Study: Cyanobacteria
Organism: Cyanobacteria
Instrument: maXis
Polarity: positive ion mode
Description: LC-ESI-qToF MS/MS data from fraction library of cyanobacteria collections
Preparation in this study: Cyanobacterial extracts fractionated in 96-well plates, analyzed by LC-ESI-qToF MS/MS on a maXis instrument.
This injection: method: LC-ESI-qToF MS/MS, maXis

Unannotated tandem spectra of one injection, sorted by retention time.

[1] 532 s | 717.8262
```text
[174.935,80]
[187.174,94]
[226.955,100]
[244.101,82]
[339.255,90]
[393.900,92]
[403.415,71]
[407.317,86]
[430.917,76]
[442.879,57]
[511.919,84]
[540.619,84]
[616.558,88]
[659.335,90]
[702.387,78]
[715.372,51]
```

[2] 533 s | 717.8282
```text
[226.952,100]
[272.944,52]
[313.204,47]
[337.296,68]
[403.107,51]
[409.222,49]
[445.893,47]
[447.885,48]
[494.560,62]
[517.140,49]
[559.332,47]
[560.361,49]
[602.806,67]
[604.473,54]
[651.596,49]
[686.457,58]
[714.482,47]
[715.437,69]
```

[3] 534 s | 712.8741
```text
[175.069,34]
[185.152,100]
[226.949,32]
[265.069,49]
[301.210,75]
[318.199,31]
[368.890,32]
[369.196,30]
[437.184,42]
[456.370,40]
[474.387,36]
[491.379,31]
[635.395,37]
[636.385,34]
[643.510,37]
[683.426,31]
[697.496,37]
[709.608,32]
```

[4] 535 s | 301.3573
```text
[97.096,8]
[104.079,7]
[109.106,9]
[128.146,7]
[137.121,8]
[138.134,7]
[151.097,7]
[188.958,8]
[240.238,26]
[240.860,9]
[241.237,15]
[242.261,7]
[248.927,7]
[257.244,20]
[258.249,100]
[259.249,34]
[275.260,7]
[276.300,9]
```

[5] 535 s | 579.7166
```text
[192.039,8]
[197.098,8]
[213.157,8]
[264.278,10]
[265.001,7]
[278.275,11]
[279.215,8]
[279.282,8]
[281.260,8]
[292.298,11]
[301.158,8]
[301.210,100]
[302.211,28]
[320.328,13]
[321.077,9]
[562.566,9]
[563.551,10]
[576.259,7]
```

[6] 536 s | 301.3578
```text
[100.129,6]
[103.073,7]
[110.102,5]
[117.091,5]
[131.105,6]
[156.938,5]
[166.163,9]
[181.951,5]
[215.152,5]
[239.240,8]
[240.238,22]
[241.241,9]
[257.246,31]
[257.287,5]
[258.086,7]
[258.249,100]
[259.255,29]
[285.868,6]
```

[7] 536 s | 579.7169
```text
[301.211,100]
[302.212,22]
[562.551,5]
[563.550,6]
```

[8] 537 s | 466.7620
```text
[110.056,64]
[185.156,65]
[214.248,67]
[243.284,67]
[280.787,67]
[287.694,64]
[302.065,85]
[351.277,73]
[381.761,82]
[395.331,62]
[396.313,74]
[397.276,100]
[404.342,74]
[430.231,70]
[432.345,73]
[437.326,70]
[450.274,73]
[463.329,68]
```

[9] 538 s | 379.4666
```text
[95.097,12]
[142.155,18]
[147.935,13]
[157.100,12]
[295.192,56]
[296.198,18]
[301.211,45]
[302.213,25]
[313.201,100]
[314.200,31]
[315.236,13]
[331.216,15]
[336.222,14]
[354.219,13]
[356.255,16]
[377.158,18]
[377.256,31]
[377.322,15]
```

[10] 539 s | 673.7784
```text
[151.061,68]
[293.130,77]
[301.201,73]
[313.197,76]
[319.162,71]
[331.214,76]
[350.308,68]
[391.223,77]
[428.734,79]
[436.361,88]
[496.212,77]
[507.261,79]
[585.387,68]
[592.024,68]
[627.490,71]
[630.454,70]
[643.450,100]
[670.628,74]
```

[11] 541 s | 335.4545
```text
[135.009,40]
[165.167,37]
[187.114,34]
[201.128,34]
[210.055,33]
[258.270,32]
[276.215,66]
[285.747,38]
[294.229,82]
[295.189,99]
[302.304,33]
[311.896,34]
[313.203,85]
[317.211,40]
[331.211,100]
[332.215,32]
[333.211,96]
[333.267,33]
```

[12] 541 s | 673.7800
```text
[97.098,69]
[226.952,62]
[265.981,100]
[295.086,67]
[317.176,49]
[324.177,64]
[391.212,62]
[420.224,66]
[492.135,74]
[515.333,67]
[516.323,69]
[659.397,64]
[671.427,46]
```

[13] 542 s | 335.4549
```text
[164.105,67]
[197.183,68]
[258.276,70]
[259.272,68]
[276.217,71]
[276.732,68]
[285.226,73]
[285.825,74]
[292.164,74]
[294.201,100]
[294.732,76]
[295.194,85]
[303.229,95]
[303.350,73]
[313.209,98]
[316.180,67]
[333.122,73]
[333.347,71]
```

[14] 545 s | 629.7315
```text
[128.070,70]
[158.961,85]
[220.937,53]
[288.918,100]
[301.204,83]
[313.209,51]
[327.239,51]
[356.918,52]
[384.272,52]
[393.671,54]
[412.865,53]
[422.879,62]
[424.891,68]
[430.924,55]
[432.326,54]
[471.295,71]
[585.068,54]
[626.418,56]
```

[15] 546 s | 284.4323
```text
[96.093,59]
[102.092,48]
[103.134,57]
[116.023,59]
[139.147,53]
[143.096,49]
[145.165,58]
[153.182,53]
[162.919,53]
[167.177,45]
[180.067,45]
[216.925,60]
[237.175,47]
[241.160,63]
[243.160,51]
[247.239,57]
[265.251,100]
[268.292,63]
```

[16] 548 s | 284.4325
```text
[78.090,72]
[83.026,94]
[98.855,70]
[102.096,70]
[109.100,77]
[121.106,75]
[130.121,72]
[135.116,73]
[144.133,64]
[195.186,75]
[204.139,66]
[228.841,100]
[243.160,72]
[247.185,66]
[265.252,86]
[268.877,83]
[269.151,72]
[282.276,69]
```

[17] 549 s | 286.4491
```text
[102.140,7]
[113.065,8]
[138.928,8]
[138.959,8]
[149.135,9]
[178.229,7]
[180.061,7]
[182.193,10]
[185.113,9]
[203.176,7]
[204.178,8]
[220.934,9]
[227.068,8]
[240.230,7]
[268.260,7]
[268.296,14]
[283.933,8]
[284.293,100]
```

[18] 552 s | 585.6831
```text
[221.145,49]
[226.949,100]
[242.916,54]
[267.974,62]
[271.136,70]
[278.891,73]
[289.165,50]
[311.926,50]
[378.893,59]
[381.322,50]
[389.105,49]
[441.849,54]
[442.361,60]
[446.268,56]
[482.266,56]
[534.272,66]
[582.896,55]
[583.892,54]
```

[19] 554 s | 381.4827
```text
[109.101,96]
[139.076,42]
[170.999,48]
[226.970,47]
[242.212,48]
[247.752,43]
[270.956,47]
[295.190,52]
[301.215,56]
[311.127,50]
[313.209,100]
[323.246,55]
[324.890,56]
[325.230,45]
[337.809,47]
[342.211,50]
[343.800,44]
[366.285,47]
```

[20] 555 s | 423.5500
```text
[187.062,43]
[216.034,49]
[216.921,42]
[220.930,87]
[238.141,40]
[269.226,41]
[288.921,66]
[309.231,48]
[312.912,42]
[313.199,77]
[338.709,44]
[359.277,49]
[383.240,44]
[387.251,53]
[409.263,64]
[421.247,80]
[421.313,100]
[421.365,42]
```

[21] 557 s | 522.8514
```text
[187.119,62]
[235.122,64]
[236.052,100]
[239.793,70]
[258.288,98]
[270.316,100]
[277.142,77]
[307.923,82]
[317.221,79]
[321.862,80]
[338.094,80]
[388.838,71]
[453.217,87]
[481.505,79]
[494.224,66]
[503.539,66]
[520.254,71]
[521.321,84]
```

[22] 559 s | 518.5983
```text
[97.098,37]
[135.026,44]
[148.035,36]
[210.075,39]
[221.066,55]
[270.315,65]
[276.080,100]
[315.222,40]
[378.120,37]
[405.849,41]
[421.135,37]
[421.331,39]
[443.323,45]
[451.207,36]
[483.294,37]
[485.300,38]
[515.351,88]
[516.274,37]
```

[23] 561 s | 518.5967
```text
[184.884,69]
[206.040,67]
[221.065,61]
[226.941,59]
[235.146,100]
[243.928,83]
[252.888,69]
[253.052,70]
[276.079,73]
[291.189,63]
[309.204,59]
[330.854,80]
[435.108,59]
[442.134,84]
[450.926,70]
[451.218,64]
[475.258,61]
[485.300,83]
```

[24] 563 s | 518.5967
```text
[128.070,47]
[208.058,56]
[226.952,48]
[270.308,49]
[284.142,54]
[317.739,60]
[319.035,60]
[381.284,45]
[404.788,48]
[440.996,50]
[450.748,51]
[457.273,57]
[461.354,52]
[479.353,100]
[479.409,44]
[480.350,83]
[500.380,52]
[507.477,47]
```

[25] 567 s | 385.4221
```text
[139.069,71]
[148.122,81]
[161.133,52]
[207.175,77]
[225.874,55]
[247.114,67]
[252.880,58]
[255.914,65]
[301.204,58]
[305.175,62]
[314.198,54]
[315.225,100]
[316.187,87]
[331.214,54]
[367.358,68]
[368.329,55]
[382.436,84]
[383.290,64]
```

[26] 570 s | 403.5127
```text
[109.115,56]
[117.063,63]
[157.102,77]
[164.972,64]
[168.092,69]
[186.149,57]
[193.191,76]
[213.157,51]
[235.126,64]
[283.268,64]
[329.067,69]
[355.339,53]
[365.322,61]
[383.326,100]
[384.327,56]
[385.342,55]
[399.325,64]
[401.367,51]
```

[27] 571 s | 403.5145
```text
[89.870,17]
[118.922,19]
[125.102,16]
[137.096,17]
[141.038,14]
[145.892,16]
[205.084,14]
[211.143,19]
[214.167,14]
[231.171,14]
[259.245,14]
[272.212,15]
[365.310,31]
[371.225,14]
[383.329,100]
[387.925,16]
[393.320,15]
[401.338,23]
```

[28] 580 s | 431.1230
```text
[105.065,7]
[158.962,12]
[160.969,8]
[189.122,7]
[226.950,100]
[227.956,9]
[252.873,8]
[264.915,9]
[301.263,9]
[305.182,8]
[353.194,7]
[359.319,8]
[372.192,7]
[387.204,9]
[395.379,12]
[428.731,9]
[429.221,8]
[429.324,19]
```

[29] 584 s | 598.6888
```text
[188.106,75]
[220.931,70]
[222.137,54]
[226.953,76]
[227.957,56]
[235.139,57]
[271.077,56]
[298.172,62]
[329.894,54]
[430.907,94]
[527.967,55]
[536.583,55]
[556.858,92]
[587.404,77]
[595.916,95]
[596.365,70]
[596.417,100]
[596.604,79]
```

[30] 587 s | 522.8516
```text
[184.888,32]
[185.888,33]
[220.931,34]
[252.868,41]
[270.315,46]
[278.259,33]
[331.232,36]
[365.059,32]
[388.846,55]
[389.847,36]
[456.340,33]
[482.327,32]
[486.281,35]
[499.325,33]
[517.086,35]
[520.373,32]
[520.580,100]
[521.318,72]
```
